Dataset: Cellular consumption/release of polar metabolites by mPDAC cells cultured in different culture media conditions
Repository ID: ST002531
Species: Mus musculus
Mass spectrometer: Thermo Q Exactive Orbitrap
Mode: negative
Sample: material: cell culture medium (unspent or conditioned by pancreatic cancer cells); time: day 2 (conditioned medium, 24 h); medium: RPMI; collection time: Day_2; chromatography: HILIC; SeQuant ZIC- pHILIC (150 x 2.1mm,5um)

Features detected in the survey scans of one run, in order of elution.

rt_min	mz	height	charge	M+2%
8.15	436.948	4.4e4	-	-
8.15	87.592	4.3e4	-	-
8.15	96.133	4.0e4	-	-
8.15	113.226	4.0e4	-	-
8.15	121.235	4.0e4	-	-
8.15	72.690	3.8e4	-	-
8.15	115.948	3.6e4	-	-
8.15	81.197	3.6e4	-	-
8.15	98.800	3.5e4	-	-
8.15	74.226	3.1e4	-	-
8.15	78.766	2.9e4	-	-
8.17	80.289	2.1e5	-	-
8.17	359.137	1.2e5	-	-
8.17	85.013	1.0e5	-	-
8.17	343.134	9.6e4	-	-
8.17	261.086	8.7e4	-	-
8.17	662.394	8.6e4	-	-
8.17	523.375	8.5e4	-	-
8.17	250.851	7.8e4	-	-
8.17	398.133	7.8e4	-	-
8.17	423.940	6.7e4	-	-
8.17	218.072	6.5e4	-	-
8.17	506.352	6.3e4	-	-
8.17	271.320	6.1e4	-	-
8.17	137.987	5.8e4	-	-
8.17	130.846	5.7e4	-	-
8.17	146.692	5.6e4	-	-
8.17	184.704	5.6e4	-	-
8.17	216.297	5.5e4	-	-
8.17	115.962	5.4e4	-	-
8.17	903.493	5.3e4	-	-
8.17	80.040	5.3e4	-	-
8.17	197.526	5.1e4	-	-
8.17	227.529	5.1e4	-	-
8.17	74.203	4.7e4	-	-
8.17	463.111	4.7e4	-	-
8.17	165.601	4.6e4	-	-
8.17	149.317	4.6e4	-	-
8.17	201.636	4.5e4	-	-
8.17	108.137	4.5e4	-	-
8.17	143.302	4.1e4	-	-
8.17	73.602	3.9e4	-	-
8.17	86.409	3.9e4	-	-
8.17	86.022	3.9e4	-	-
8.17	81.552	3.8e4	-	-
8.17	98.805	3.8e4	-	-
8.17	98.794	3.8e4	-	-
8.17	105.986	3.7e4	-	-
8.17	85.185	3.7e4	-	-
8.17	121.884	3.6e4	-	-
8.17	74.843	3.6e4	-	-
8.17	260.920	3.5e4	-	-
8.17	72.391	3.3e4	-	-
8.17	80.141	3.3e4	-	-
8.17	77.757	3.2e4	-	-
8.17	79.106	3.1e4	-	-
8.17	85.192	3.1e4	-	-
8.19	132.031	2.2e5	-	-
8.19	312.163	1.2e5	-	-
8.19	154.072	1.1e5	-	-
8.19	662.404	1.1e5	-	-
8.19	184.063	8.6e4	-	-
8.19	91.950	8.5e4	-	-
8.19	183.969	7.7e4	-	-
8.19	586.763	7.0e4	-	-
8.19	159.458	6.7e4	-	-
8.19	753.677	6.4e4	-	-
8.19	216.294	6.2e4	-	-
8.19	168.752	6.1e4	-	-
8.19	92.471	6.0e4	-	-
8.19	340.971	5.9e4	-	-
8.19	144.137	5.7e4	-	-
8.19	115.972	5.6e4	-	-
8.19	260.800	5.4e4	-	-
8.19	245.159	5.3e4	-	-
8.19	85.206	5.3e4	-	-
8.19	105.937	5.2e4	-	-
8.19	90.447	4.7e4	-	-
8.19	150.204	4.6e4	-	-
8.19	395.752	4.6e4	-	-
8.19	76.040	4.4e4	-	-
8.19	115.936	4.4e4	-	-
8.19	119.313	4.2e4	-	-
8.19	74.219	4.0e4	-	-
8.19	85.196	3.8e4	-	-
8.19	191.021	3.8e4	-	-
8.19	104.414	3.6e4	-	-
8.19	74.240	3.6e4	-	-
8.19	85.182	3.1e4	-	-
8.19	71.501	3.1e4	-	-
8.19	91.041	3.0e4	-	-
8.21	157.086	1.8e5	-	-
8.21	154.063	1.4e5	-	-
8.21	202.050	1.0e5	-	-
8.21	80.012	8.7e4	-	-
8.21	335.033	8.2e4	-	-
8.21	753.662	7.2e4	-	-
8.21	138.027	6.7e4	-	-
8.21	256.744	6.3e4	-	-
8.21	261.020	6.3e4	-	-
